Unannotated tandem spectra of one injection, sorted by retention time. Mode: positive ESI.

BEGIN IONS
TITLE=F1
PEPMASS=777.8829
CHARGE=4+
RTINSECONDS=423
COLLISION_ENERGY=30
217.0819 12
227.0660 71
244.0927 20
245.0764 22
258.1081 14
286.1033 11
288.1188 28
316.1137 100
317.1163 14
387.1502 38
END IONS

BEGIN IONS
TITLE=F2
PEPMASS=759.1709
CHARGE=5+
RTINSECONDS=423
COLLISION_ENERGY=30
286.1036 10
288.1191 25
301.1506 17
316.1137 100
317.1164 15
387.1502 49
388.1532 9
683.3101 9
700.3345 13
815.3638 10
END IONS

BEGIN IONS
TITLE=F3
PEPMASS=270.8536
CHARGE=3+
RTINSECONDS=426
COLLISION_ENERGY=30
81.0704 29
87.0445 44
102.0916 92
123.1169 100
144.1019 86
193.1384 39
202.1073 54
214.1435 41
302.1960 30
344.2060 24
END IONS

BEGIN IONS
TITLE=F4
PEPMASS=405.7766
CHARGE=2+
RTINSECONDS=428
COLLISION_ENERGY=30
70.0660 6
87.0441 10
102.0916 95
123.1169 33
129.1020 26
144.1019 100
202.1071 26
284.1856 7
355.4713 6
585.3670 7
END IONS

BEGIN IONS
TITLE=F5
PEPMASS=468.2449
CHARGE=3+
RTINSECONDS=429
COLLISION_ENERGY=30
120.0809 21
129.1023 57
226.1183 73
226.1533 22
277.1181 15
314.1331 38
331.1606 100
502.2693 16
574.2803 32
617.2927 26
END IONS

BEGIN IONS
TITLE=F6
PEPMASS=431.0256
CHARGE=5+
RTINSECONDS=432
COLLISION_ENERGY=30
213.0872 91
215.1392 50
226.1182 100
240.1338 76
244.1296 47
344.1260 67
456.2087 70
475.3247 69
718.4493 49
865.5147 82
END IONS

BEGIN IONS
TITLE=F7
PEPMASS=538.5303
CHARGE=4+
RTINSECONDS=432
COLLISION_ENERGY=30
201.0869 22
213.0869 24
215.1387 32
226.1184 43
240.1344 35
244.1287 27
260.1962 24
585.2510 100
586.2524 27
865.5142 31
END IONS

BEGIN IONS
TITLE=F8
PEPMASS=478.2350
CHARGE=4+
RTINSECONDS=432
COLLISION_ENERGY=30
215.1388 46
226.1176 79
240.1331 27
362.2377 34
585.2532 100
624.3397 41
881.4733 27
934.8128 29
1018.3699 28
1786.0665 29
END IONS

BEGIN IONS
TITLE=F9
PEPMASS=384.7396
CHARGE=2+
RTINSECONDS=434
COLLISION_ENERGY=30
70.0656 7
72.0813 100
86.0968 31
90.0554 22
129.1021 9
157.0975 8
276.6843 7
410.2507 8
612.3801 8
669.4048 14
END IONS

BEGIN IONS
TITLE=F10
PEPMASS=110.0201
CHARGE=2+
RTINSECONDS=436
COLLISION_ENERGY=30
69.0705 7
82.0656 3
87.0044 100
87.5061 5
94.0122 4
96.0096 31
97.0098 4
98.5123 15
113.9638 21
131.9742 22
END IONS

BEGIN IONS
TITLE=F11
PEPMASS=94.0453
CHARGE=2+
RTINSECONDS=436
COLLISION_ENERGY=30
53.0394 12
59.5218 12
68.5270 9
71.0296 100
71.5303 12
80.0348 57
80.5356 8
82.5375 25
91.0546 34
105.0449 8
END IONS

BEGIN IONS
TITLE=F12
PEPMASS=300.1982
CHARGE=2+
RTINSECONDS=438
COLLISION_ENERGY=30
57.0706 17
85.0652 20
123.1168 43
143.0939 100
159.0650 18
193.1384 53
202.1071 36
216.1227 46
245.1491 21
250.1540 51
END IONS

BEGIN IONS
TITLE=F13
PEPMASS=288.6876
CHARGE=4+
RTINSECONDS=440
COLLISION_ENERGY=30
81.0704 34
102.0915 53
123.1169 84
143.0940 57
145.0491 21
193.1384 57
193.6403 16
202.1074 100
302.1953 26
345.2376 16
END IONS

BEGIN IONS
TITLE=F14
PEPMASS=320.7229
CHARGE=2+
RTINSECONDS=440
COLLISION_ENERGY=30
70.0657 21
72.0813 82
86.0969 26
129.1022 16
143.1178 100
147.1127 21
171.1126 15
226.1550 16
244.1653 91
245.1684 13
END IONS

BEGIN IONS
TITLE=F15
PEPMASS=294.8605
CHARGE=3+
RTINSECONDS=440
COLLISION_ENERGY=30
81.0704 22
85.0653 24
123.1168 79
143.0940 78
202.1071 100
216.1227 43
230.1176 26
248.1280 19
250.1540 51
302.1958 46
END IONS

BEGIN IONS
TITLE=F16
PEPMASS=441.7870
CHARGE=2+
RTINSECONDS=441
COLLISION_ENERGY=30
123.1169 40
184.1334 16
184.1696 17
202.1073 36
216.1228 100
284.6828 43
285.1839 23
334.7271 49
391.7425 21
585.3723 22
END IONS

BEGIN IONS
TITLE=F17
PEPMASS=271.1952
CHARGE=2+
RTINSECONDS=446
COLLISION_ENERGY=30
62.0610 24
81.0707 26
101.0600 53
102.0915 91
123.1168 73
158.1173 100
215.1066 40
271.1971 35
302.1957 47
358.2228 37
END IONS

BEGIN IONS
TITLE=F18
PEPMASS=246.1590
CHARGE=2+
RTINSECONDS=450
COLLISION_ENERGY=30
58.0659 5
72.0813 5
85.0289 5
86.0969 16
90.0917 7
126.5834 5
224.1462 5
246.1591 100
345.1924 4
402.2263 5
END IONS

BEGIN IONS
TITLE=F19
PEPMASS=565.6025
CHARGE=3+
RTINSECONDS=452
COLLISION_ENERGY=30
129.1022 100
213.0867 27
226.1181 28
240.1338 25
262.1399 15
344.1258 21
409.2080 27
537.3038 22
585.2502 34
666.3453 17
END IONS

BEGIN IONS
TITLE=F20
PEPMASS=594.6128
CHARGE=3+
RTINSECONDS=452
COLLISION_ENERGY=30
129.1022 100
213.0870 16
226.1180 41
234.1450 16
240.1340 20
244.1277 9
344.1265 9
544.2087 15
585.2521 22
716.2953 17
END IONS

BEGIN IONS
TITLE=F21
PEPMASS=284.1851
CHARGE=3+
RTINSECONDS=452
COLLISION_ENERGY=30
81.0703 24
123.1170 63
143.0938 41
145.0492 23
184.1330 17
202.1071 100
203.1107 12
243.1458 38
243.6484 13
284.1847 12
END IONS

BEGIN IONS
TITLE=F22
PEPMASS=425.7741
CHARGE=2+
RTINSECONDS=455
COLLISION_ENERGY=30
84.0812 16
123.1169 51
184.1328 22
202.1069 55
264.6668 20
284.6830 100
285.1845 40
384.7356 47
385.2375 26
425.7742 41
END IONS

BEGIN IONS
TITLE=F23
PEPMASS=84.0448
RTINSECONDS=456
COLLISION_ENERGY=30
55.0550 1
56.0502 20
57.0342 1
84.0448 100
END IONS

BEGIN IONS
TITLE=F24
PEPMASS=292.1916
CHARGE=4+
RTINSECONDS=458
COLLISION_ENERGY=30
81.0702 35
123.1169 100
143.0937 78
145.0492 21
184.1333 20
193.1384 26
202.1071 95
216.1233 40
275.1999 21
302.1962 21
END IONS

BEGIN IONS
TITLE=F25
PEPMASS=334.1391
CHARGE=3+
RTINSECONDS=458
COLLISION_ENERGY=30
84.0448 3
102.0918 3
130.0498 3
146.0599 4
159.0915 7
188.0705 100
189.0737 7
205.0970 18
225.1016 5
317.1105 2
END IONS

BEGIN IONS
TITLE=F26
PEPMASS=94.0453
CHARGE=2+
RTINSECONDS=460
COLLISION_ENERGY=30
53.0394 14
59.5217 12
68.5270 13
71.0297 100
71.5301 12
80.0348 75
80.5352 13
82.5375 20
91.0546 32
105.0451 8
END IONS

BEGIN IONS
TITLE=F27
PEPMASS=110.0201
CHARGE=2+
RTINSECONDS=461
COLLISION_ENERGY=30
69.0705 6
77.9990 5
87.0044 100
87.5061 5
94.0122 5
96.0096 27
97.0098 4
98.5123 17
113.9638 21
131.9742 22
END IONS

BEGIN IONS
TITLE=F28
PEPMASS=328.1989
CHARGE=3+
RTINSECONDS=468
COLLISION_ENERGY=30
81.0702 18
123.1169 67
143.0940 100
143.5955 14
190.1247 20
190.4588 13
202.1072 82
216.1231 31
245.1491 18
250.1535 17
END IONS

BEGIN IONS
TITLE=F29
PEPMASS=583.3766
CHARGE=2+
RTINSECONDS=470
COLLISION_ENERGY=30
84.0813 20
102.0916 100
123.1169 34
155.0101 11
202.1070 24
216.1225 41
284.1861 12
334.7263 12
476.3156 11
485.2866 11
END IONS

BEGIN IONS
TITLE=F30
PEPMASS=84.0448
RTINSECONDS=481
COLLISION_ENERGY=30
55.0550 1
56.0502 19
57.0342 1
84.0448 100
END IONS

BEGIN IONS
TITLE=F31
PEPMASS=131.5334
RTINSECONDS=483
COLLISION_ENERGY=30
69.0705 3
84.0449 2
85.0482 5
86.0969 100
87.0044 8
88.0046 5
96.0097 2
97.0099 9
98.0075 2
113.9639 2
END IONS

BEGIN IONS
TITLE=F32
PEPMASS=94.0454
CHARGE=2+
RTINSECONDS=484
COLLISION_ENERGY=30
53.0394 15
59.5218 10
68.5270 10
71.0297 100
71.5301 15
80.0349 84
80.5356 13
82.5375 24
91.0546 34
105.0451 9
END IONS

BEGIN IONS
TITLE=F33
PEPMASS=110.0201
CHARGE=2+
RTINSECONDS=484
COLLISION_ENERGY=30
69.0705 6
77.9992 4
87.0044 100
87.5060 6
94.0122 4
96.0096 28
97.0099 4
98.5123 16
113.9638 21
131.9742 20
END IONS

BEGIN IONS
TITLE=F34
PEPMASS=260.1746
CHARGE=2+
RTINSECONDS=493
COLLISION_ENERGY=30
58.0658 3
72.0813 2
90.0917 4
140.5988 6
141.1005 1
238.1615 4
238.6640 1
260.1748 100
373.2240 2
430.2587 3
END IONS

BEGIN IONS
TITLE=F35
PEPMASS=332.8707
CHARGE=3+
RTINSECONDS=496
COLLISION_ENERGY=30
81.0703 23
123.1168 71
143.0942 18
159.0651 25
202.1071 77
216.1227 100
250.1539 44
250.6553 16
416.2274 19
459.2710 15
END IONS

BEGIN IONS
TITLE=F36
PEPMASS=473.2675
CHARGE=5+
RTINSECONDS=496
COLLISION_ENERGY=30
169.1336 100
239.1508 59
240.1342 88
310.1751 81
372.1860 73
599.3347 97
600.2918 78
708.4044 64
951.5287 94
1458.6454 72
END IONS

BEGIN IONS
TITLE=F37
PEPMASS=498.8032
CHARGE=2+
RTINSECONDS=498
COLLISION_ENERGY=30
123.1168 43
202.1072 28
216.1228 100
284.6831 21
285.1834 14
391.7424 17
435.3325 60
453.3433 90
454.3461 30
485.2842 14
END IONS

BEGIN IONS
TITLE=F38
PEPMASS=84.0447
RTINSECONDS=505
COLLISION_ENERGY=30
55.0549 1
56.0502 19
57.0342 1
84.0448 100
END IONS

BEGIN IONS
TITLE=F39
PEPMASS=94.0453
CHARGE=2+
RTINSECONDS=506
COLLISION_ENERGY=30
53.0393 15
59.5218 12
68.5270 7
71.0296 100
71.5300 18
80.0348 55
80.5354 8
82.5375 27
91.0546 29
91.5428 8
END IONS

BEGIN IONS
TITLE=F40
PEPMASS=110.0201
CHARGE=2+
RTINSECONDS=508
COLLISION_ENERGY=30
69.0704 5
77.9991 4
87.0044 100
87.5059 5
94.0122 3
96.0096 25
97.0098 4
98.5123 14
113.9637 20
131.9741 20
END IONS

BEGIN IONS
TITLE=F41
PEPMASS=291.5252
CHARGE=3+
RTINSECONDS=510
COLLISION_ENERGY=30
81.0704 28
102.0917 100
123.1170 89
149.0595 52
184.1328 17
193.1386 35
202.1071 49
206.1177 56
245.1511 21
302.1960 36
END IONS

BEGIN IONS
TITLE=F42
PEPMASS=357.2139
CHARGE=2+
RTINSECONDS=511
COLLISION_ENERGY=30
81.0703 9
123.1169 38
159.0651 28
195.0992 16
202.1073 18
216.1229 100
217.1262 9
250.1539 22
250.6555 8
416.2277 20
END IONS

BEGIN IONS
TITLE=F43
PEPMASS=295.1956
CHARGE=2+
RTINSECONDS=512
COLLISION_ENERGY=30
57.0706 28
85.0653 31
123.1169 32
149.0592 78
184.1333 70
202.1072 41
206.1175 77
245.1510 100
245.6530 29
449.2661 27
END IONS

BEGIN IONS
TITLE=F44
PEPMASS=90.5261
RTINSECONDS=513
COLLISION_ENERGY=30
55.0549 1
56.9655 2
70.0657 5
72.0450 2
72.0813 100
73.0845 5
END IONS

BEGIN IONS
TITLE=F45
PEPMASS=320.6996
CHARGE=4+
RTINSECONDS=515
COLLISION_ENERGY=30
123.1169 100
143.0935 56
145.0488 17
159.0648 15
184.1327 19
202.1076 98
216.1230 41
245.1483 17
250.1542 48
416.2245 15
END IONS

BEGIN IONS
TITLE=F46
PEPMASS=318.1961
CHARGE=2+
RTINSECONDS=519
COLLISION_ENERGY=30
60.0816 5
73.0289 22
80.0548 27
81.0704 12
89.0600 100
92.6751 5
99.0807 53
100.0839 25
102.0677 13
133.0857 39
END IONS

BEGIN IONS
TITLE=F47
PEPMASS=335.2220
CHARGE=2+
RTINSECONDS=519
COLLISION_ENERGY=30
80.0549 14
89.0601 100
90.0636 4
92.6735 12
102.0679 16
133.0857 56
168.4314 4
177.1120 7
221.1389 5
478.2343 4
END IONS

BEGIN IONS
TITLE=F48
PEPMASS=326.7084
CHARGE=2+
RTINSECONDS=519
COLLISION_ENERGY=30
73.0289 7
80.0549 19
87.0440 4
89.0601 100
98.9847 6
102.0676 12
124.0803 4
133.0859 38
177.1114 7
248.8804 4
END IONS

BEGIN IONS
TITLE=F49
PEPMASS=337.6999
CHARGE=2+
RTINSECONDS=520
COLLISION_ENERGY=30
89.0600 100
130.0844 11
133.0862 45
177.1113 15
256.9086 11
481.2621 23
525.2866 58
526.2878 16
549.4294 12
569.3122 13
END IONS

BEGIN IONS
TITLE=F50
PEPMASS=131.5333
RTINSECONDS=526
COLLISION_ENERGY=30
69.0704 3
84.0448 2
85.0481 6
86.0968 100
87.0044 15
88.0045 6
96.0096 3
97.0098 10
98.0074 2
113.9638 3
END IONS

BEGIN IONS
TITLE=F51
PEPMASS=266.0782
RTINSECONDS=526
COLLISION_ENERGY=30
50.8945 6
95.0859 7
99.0449 7
149.0960 15
150.0996 8
266.0777 100
END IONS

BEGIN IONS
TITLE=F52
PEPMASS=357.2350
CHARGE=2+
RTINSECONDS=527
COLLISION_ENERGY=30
73.0290 7
80.0548 20
87.0445 7
89.0601 100
102.0677 13
124.0805 11
133.0858 60
146.0936 7
155.0989 4
177.1121 17
END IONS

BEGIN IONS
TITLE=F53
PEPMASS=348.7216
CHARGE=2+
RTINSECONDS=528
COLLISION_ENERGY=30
73.0289 13
80.0549 19
87.0448 7
89.0601 100
102.0676 16
124.0811 11
133.0858 46
136.0619 8
177.1127 11
180.1022 8
END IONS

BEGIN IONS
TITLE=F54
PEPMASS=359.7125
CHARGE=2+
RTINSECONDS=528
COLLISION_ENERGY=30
89.0600 100
133.0858 42
177.1118 13
346.7095 6
481.2625 24
525.2872 45
526.2948 7
569.3124 42
613.3461 9
685.4252 6
END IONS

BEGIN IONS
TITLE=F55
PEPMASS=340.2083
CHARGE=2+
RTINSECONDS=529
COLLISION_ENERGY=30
73.0291 22
80.0548 23
89.0600 100
90.0634 4
102.0678 15
107.0704 7
124.0809 5
133.0860 34
177.1123 6
231.0984 5
END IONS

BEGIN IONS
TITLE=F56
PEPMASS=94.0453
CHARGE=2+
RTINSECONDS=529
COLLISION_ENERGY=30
53.0393 12
59.5217 12
68.5270 12
71.0296 100
71.5302 13
80.0348 76
80.5353 9
82.5375 27
91.0546 28
91.5427 9
END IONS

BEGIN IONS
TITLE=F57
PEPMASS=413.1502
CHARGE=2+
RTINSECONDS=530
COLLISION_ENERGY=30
122.0272 100
239.1173 55
239.6205 15
253.1143 83
260.1234 58
274.1209 93
274.6234 34
283.1252 15
583.2565 58
584.2579 17
END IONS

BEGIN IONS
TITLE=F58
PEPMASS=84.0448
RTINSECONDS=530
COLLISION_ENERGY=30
55.0549 1
56.0502 19
57.0341 1
84.0448 100
END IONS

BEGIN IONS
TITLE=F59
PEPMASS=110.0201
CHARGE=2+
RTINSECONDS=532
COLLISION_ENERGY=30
69.0705 5
77.9991 4
87.0044 100
87.5059 5
94.0122 4
96.0096 27
97.0098 4
98.5123 15
113.9638 20
131.9742 21
END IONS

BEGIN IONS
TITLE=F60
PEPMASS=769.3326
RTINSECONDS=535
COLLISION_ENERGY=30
525.9858 19
604.3810 64
604.8865 36
668.9034 62
669.4074 96
669.9130 18
676.3832 16
676.8752 18
732.9546 87
733.4594 100
END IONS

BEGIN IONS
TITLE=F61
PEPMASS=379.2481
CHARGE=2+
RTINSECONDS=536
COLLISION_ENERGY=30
73.0290 7
80.0549 16
87.0444 8
89.0601 100
90.0635 5
102.0678 13
124.0807 10
133.0859 70
155.0986 7
177.1123 16
END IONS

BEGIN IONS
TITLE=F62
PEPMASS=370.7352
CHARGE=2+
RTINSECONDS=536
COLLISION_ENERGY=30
73.0293 9
80.0549 20
87.0447 3
89.0601 100
92.6742 6
102.0678 15
107.0706 3
124.0811 9
133.0858 52
177.1126 8
END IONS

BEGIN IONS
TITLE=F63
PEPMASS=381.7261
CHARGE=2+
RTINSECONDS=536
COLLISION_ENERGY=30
67.0162 9
89.0602 100
92.6723 31
133.0859 41
144.0765 8
177.1122 21
525.2903 22
569.3160 35
613.3409 31
657.3645 7
END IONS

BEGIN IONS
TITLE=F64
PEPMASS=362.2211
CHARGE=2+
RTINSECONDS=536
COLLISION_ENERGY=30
73.0290 14
80.0549 23
87.0446 4
89.0601 100
90.0637 3
102.0678 20
133.0858 38
177.1120 3
290.9773 3
654.1686 3
END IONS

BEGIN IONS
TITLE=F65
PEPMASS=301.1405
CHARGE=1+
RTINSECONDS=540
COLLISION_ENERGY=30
70.0660 4
96.0091 6
116.0703 9
245.0782 11
255.1124 11
301.1402 100
END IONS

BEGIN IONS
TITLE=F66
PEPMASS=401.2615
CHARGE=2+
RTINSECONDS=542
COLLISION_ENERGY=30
73.0290 9
80.0550 13
87.0444 7
89.0601 100
102.0678 13
124.0809 9
133.0859 56
146.0934 4
155.0992 4
177.1121 14
END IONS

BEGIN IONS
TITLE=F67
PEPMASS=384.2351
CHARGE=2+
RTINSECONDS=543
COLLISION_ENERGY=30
73.0291 18
80.0552 28
89.0601 100
92.6720 16
102.0684 20
111.0734 8
124.0812 7
130.0863 5
133.0857 42
201.0660 4
END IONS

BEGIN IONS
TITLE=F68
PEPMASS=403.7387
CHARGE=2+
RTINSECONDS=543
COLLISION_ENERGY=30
89.0602 100
133.0859 62
144.0761 10
177.1118 14
297.0643 43
569.3126 18
613.3377 35
614.3472 11
657.3689 16
779.5347 11
END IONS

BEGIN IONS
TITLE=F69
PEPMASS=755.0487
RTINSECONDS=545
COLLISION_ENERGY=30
401.1656 30
401.2842 18
500.3550 100
613.4390 90
614.4387 24
630.3123 22
654.9023 44
655.3975 29
676.3820 30
750.4999 75
END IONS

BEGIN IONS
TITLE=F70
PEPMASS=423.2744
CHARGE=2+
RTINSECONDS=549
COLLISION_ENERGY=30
73.0293 7
80.0550 13
87.0444 10
89.0601 100
102.0677 17
107.0708 6
124.0806 9
133.0859 66
155.0990 9
177.1118 19
END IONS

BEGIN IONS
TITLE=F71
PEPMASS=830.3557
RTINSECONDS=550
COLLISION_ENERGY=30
500.3567 86
501.3631 25
613.4384 83
614.4465 34
654.9018 44
676.3721 19
750.4961 100
751.4969 44
819.4547 45
823.0959 33
END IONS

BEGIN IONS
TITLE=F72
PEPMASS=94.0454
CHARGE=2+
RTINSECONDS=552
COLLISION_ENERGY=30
53.0394 10
59.5217 10
68.5269 8
71.0297 100
71.5302 14
72.0284 7
80.0349 55
80.5355 8
82.5375 24
91.0546 29
END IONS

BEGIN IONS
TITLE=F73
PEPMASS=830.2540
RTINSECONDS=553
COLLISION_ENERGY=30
401.1651 33
401.2884 35
500.3554 70
520.2593 30
613.4387 100
614.4395 19
654.9057 17
710.4172 36
750.4988 89
751.5025 43
END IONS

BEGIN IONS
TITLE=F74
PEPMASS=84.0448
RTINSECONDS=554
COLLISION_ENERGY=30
55.0549 1
56.0502 17
57.0341 1
74.0969 1
84.0448 100
END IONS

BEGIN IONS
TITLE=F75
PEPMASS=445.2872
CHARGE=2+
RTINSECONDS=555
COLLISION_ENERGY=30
80.0548 12
87.0447 10
89.0601 100
102.0678 14
107.0705 3
124.0808 10
133.0858 57
146.0937 3
177.1120 17
359.0287 6
END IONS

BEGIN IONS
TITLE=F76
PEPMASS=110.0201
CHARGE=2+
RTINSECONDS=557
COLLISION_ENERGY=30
69.0705 5
77.9990 4
87.0044 100
87.5061 5
94.0121 4
96.0096 34
97.0098 4
98.5123 16
113.9638 21
131.9742 20
END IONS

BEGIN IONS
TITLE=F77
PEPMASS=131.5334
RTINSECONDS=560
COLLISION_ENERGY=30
69.0705 3
84.0449 3
85.0481 6
86.0968 100
87.0044 18
88.0046 8
96.0096 5
97.0098 14
98.0075 3
113.9637 3
END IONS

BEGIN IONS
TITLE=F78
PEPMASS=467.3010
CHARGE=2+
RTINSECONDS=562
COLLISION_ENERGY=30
73.0288 4
80.0548 9
87.0444 11
89.0601 100
102.0677 9
124.0805 9
133.0858 71
146.0930 4
155.0989 8
177.1123 15
END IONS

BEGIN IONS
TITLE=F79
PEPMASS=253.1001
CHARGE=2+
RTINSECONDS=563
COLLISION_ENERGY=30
88.0396 37
89.0476 11
104.1073 6
106.9861 12
147.0807 6
152.9911 33
211.1440 6
300.0806 5
308.2121 100
309.2147 29
END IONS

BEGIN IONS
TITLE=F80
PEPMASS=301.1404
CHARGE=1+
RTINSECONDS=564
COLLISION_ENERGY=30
58.0655 4
86.0966 6
245.0773 7
255.2451 5
301.1412 100
END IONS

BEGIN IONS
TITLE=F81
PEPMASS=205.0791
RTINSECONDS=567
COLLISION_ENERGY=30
57.0706 41
58.0740 1
121.0285 2
149.0232 100
150.0266 6
167.0338 3
190.0496 1
205.0793 18
END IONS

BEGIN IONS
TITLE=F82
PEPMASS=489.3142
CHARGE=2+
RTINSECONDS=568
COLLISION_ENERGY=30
80.0549 13
87.0444 6
89.0601 100
92.6749 4
102.0680 5
124.0808 4
131.0701 4
133.0858 71
155.3642 4
177.1122 15
END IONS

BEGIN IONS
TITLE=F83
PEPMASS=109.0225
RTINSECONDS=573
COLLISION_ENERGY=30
67.0548 5
77.9990 4
80.0501 1
81.0705 2
82.0655 2
86.0068 9
87.0044 100
94.0122 4
95.0118 3
96.0096 28
END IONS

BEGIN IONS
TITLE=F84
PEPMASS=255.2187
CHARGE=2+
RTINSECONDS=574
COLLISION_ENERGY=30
72.0814 100
81.0705 12
98.0968 6
123.1170 35
182.0965 12
210.0931 5
228.1020 6
255.2184 51
356.2793 67
357.2836 14
END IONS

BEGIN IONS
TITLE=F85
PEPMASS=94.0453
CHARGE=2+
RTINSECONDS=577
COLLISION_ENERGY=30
53.0393 11
59.5218 9
68.5269 9
71.0296 100
71.5302 13
72.0284 8
80.0348 54
80.5353 9
82.5375 28
91.0546 30
END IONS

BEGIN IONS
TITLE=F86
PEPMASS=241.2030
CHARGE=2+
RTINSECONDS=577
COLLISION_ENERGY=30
58.0659 100
81.0703 16
84.0812 10
123.1169 42
140.1432 16
154.0417 18
176.9590 15
241.2022 31
342.2631 61
343.2684 17
END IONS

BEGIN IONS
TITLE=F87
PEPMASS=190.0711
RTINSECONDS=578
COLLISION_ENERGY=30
121.0283 2
149.0231 100
150.0265 6
167.0341 3
167.0551 9
169.0344 1
END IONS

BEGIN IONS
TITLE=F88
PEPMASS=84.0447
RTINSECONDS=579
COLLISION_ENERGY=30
55.0550 1
56.0502 19
57.0342 1
84.0448 100
END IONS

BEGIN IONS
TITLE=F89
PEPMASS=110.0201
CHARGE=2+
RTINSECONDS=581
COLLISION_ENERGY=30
69.0705 5
77.9990 3
87.0044 100
87.5059 6
94.0122 4
96.0096 38
97.0098 5
98.5123 17
113.9638 22
131.9742 21
END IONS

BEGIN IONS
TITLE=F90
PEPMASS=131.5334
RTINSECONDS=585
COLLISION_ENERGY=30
69.0705 3
85.0482 6
86.0968 100
87.0044 20
88.0045 10
89.0023 3
96.0096 5
97.0098 16
98.0075 4
113.9638 4
END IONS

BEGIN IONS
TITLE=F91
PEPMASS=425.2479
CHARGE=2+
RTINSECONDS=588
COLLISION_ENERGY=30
72.0813 2
90.0916 2
107.0491 2
131.9915 1
135.0804 2
210.0304 1
246.1577 2
425.2478 100
475.3181 1
491.3167 2
END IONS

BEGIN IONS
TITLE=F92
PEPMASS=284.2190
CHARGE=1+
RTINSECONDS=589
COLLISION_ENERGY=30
92.6721 2
284.2194 100
END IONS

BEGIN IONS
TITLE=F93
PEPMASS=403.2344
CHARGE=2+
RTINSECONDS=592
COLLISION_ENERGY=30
90.0917 2
107.0492 8
135.0800 5
209.1172 3
224.1454 3
238.1612 6
297.0641 3
403.2346 100
447.2851 5
475.3173 7
END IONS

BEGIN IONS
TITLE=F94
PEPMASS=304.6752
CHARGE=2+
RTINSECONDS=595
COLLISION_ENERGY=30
140.5987 16
224.1462 4
236.6437 25
237.1450 7
241.0153 5
245.1570 100
245.6585 26
258.1469 12
374.2339 5
400.2511 9
END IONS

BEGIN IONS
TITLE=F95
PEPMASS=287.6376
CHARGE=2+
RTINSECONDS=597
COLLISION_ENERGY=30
57.0707 16
84.0448 36
85.1016 36
130.0502 16
183.0287 100
184.0995 99
185.1023 12
199.0711 16
215.0635 61
268.1934 12
END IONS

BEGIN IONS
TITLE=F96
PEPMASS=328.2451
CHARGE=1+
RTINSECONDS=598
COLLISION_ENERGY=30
328.2455 100
END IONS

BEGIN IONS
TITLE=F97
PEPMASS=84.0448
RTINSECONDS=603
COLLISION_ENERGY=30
56.0502 18
84.0448 100
END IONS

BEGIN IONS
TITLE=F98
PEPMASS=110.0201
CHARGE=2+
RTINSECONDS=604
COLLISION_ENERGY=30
69.0704 4
86.0067 3
87.0044 100
87.5058 5
94.0122 4
96.0096 33
97.0098 5
98.5123 14
113.9637 23
131.9742 19
END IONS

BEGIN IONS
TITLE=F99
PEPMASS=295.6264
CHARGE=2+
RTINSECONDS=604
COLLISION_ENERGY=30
57.0705 10
74.0064 39
88.0397 43
89.0476 13
120.0118 23
152.9911 40
335.2363 12
336.2426 100
337.2452 23
368.2137 28
END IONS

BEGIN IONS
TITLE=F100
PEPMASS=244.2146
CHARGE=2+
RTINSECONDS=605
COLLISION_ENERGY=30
57.0706 12
58.0659 100
112.0509 20
113.0348 28
140.1433 69
207.6702 43
208.1727 13
244.2132 31
348.2865 35
374.3017 22
END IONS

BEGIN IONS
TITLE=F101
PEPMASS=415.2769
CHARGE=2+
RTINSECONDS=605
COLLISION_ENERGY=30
81.0707 5
87.0447 16
89.0601 100
99.0811 7
119.0525 7
119.0859 5
133.0858 50
143.1068 5
163.0784 5
177.1122 19
END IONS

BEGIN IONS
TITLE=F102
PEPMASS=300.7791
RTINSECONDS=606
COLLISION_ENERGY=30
57.0707 1
58.0659 100
59.0692 5
84.0813 1
140.1432 59
141.1466 5
209.1511 2
263.7327 11
264.2343 5
300.7794 2
END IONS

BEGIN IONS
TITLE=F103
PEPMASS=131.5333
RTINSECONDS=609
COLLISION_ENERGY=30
84.0448 3
85.0481 7
86.0968 100
87.0043 24
88.0045 13
89.0022 3
96.0096 6
97.0098 19
98.0074 5
113.9637 4
END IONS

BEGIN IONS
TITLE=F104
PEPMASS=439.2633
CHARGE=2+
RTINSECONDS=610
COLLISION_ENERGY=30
72.0813 2
90.0917 1
135.0804 4
209.1167 3
235.6485 1
238.1617 1
260.1745 2
439.2637 100
475.3178 2
519.3425 2
END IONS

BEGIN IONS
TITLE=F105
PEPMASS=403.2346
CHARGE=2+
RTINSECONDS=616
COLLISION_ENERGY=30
58.0657 4
72.0812 9
92.6751 5
135.0804 5
209.1168 5
243.1533 5
252.1588 12
297.0630 5
403.2330 100
416.2432 4
END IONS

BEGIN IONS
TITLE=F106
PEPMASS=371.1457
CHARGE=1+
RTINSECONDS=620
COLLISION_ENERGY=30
371.1459 100
END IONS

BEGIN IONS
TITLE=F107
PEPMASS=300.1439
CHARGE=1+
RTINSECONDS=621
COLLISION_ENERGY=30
58.0658 3
106.0651 5
140.1431 1
282.1321 1
300.1442 100
END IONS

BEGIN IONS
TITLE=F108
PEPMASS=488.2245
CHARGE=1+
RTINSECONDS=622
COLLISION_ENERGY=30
74.0970 2
140.0680 100
141.0710 2
END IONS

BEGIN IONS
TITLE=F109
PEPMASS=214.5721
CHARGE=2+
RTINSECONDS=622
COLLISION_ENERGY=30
57.0706 9
107.0493 10
131.9295 14
149.9402 59
163.0747 10
172.9564 13
185.0540 16
194.0592 100
194.5610 22
214.5723 11
END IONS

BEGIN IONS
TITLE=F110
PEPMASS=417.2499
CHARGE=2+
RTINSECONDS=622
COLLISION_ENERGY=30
92.6714 5
92.6772 4
118.0863 2
135.0802 10
200.7860 2
209.1175 3
238.1619 7
371.1329 11
417.2504 100
475.3163 7
END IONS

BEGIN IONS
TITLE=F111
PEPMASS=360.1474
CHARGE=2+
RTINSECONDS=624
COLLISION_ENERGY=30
84.0448 25
106.9860 8
107.0494 20
130.0500 17
145.0605 19
181.0856 9
210.0119 11
322.2268 9
336.2429 100
337.2463 21
END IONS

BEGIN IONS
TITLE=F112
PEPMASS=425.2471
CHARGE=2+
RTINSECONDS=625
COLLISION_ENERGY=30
90.0918 6
96.1808 3
135.0809 3
163.4783 3
203.0521 13
380.2674 6
408.5399 3
425.2486 100
781.2820 3
834.9725 3
END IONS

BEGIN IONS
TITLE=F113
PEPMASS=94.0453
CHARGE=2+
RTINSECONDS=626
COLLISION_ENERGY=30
53.0394 10
59.5217 8
68.5269 8
71.0297 100
71.5302 13
80.0348 49
80.5353 8
82.5375 28
91.0546 20
105.0449 7
END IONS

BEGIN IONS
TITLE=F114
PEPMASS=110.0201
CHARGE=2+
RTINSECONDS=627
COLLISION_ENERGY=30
69.0704 5
77.9989 4
87.0044 100
87.5058 5
88.0045 4
96.0096 35
97.0098 5
98.5123 18
113.9638 25
131.9742 21
END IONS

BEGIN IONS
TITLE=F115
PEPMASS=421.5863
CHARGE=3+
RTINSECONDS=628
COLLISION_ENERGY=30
135.0807 4
155.0102 3
194.8416 3
209.1171 5
242.9860 3
289.5759 3
421.5858 100
452.7924 3
692.7222 3
1209.5409 3
END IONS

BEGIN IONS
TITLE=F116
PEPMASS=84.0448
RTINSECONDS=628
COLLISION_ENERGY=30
56.0502 18
57.0343 1
74.0971 1
84.0448 100
END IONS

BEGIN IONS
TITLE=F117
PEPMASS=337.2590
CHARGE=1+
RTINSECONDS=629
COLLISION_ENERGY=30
209.1281 3
292.2017 100
293.2046 13
END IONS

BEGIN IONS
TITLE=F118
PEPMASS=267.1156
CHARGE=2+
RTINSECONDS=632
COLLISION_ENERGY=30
57.0706 6
74.0064 5
88.0397 38
89.0475 13
106.9860 18
136.0617 21
152.9911 33
322.2274 6
336.2429 100
337.2462 23
END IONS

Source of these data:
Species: Mus musculus
Instrument: Thermo Q Exactive Orbitrap
Material: kidney
Strain: C57BL/6
Time: day 21 after surgery
Treatment: unilateral ischemia-reperfusion (UIR)
Method: positive mode
Run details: surgery: UIR
Title: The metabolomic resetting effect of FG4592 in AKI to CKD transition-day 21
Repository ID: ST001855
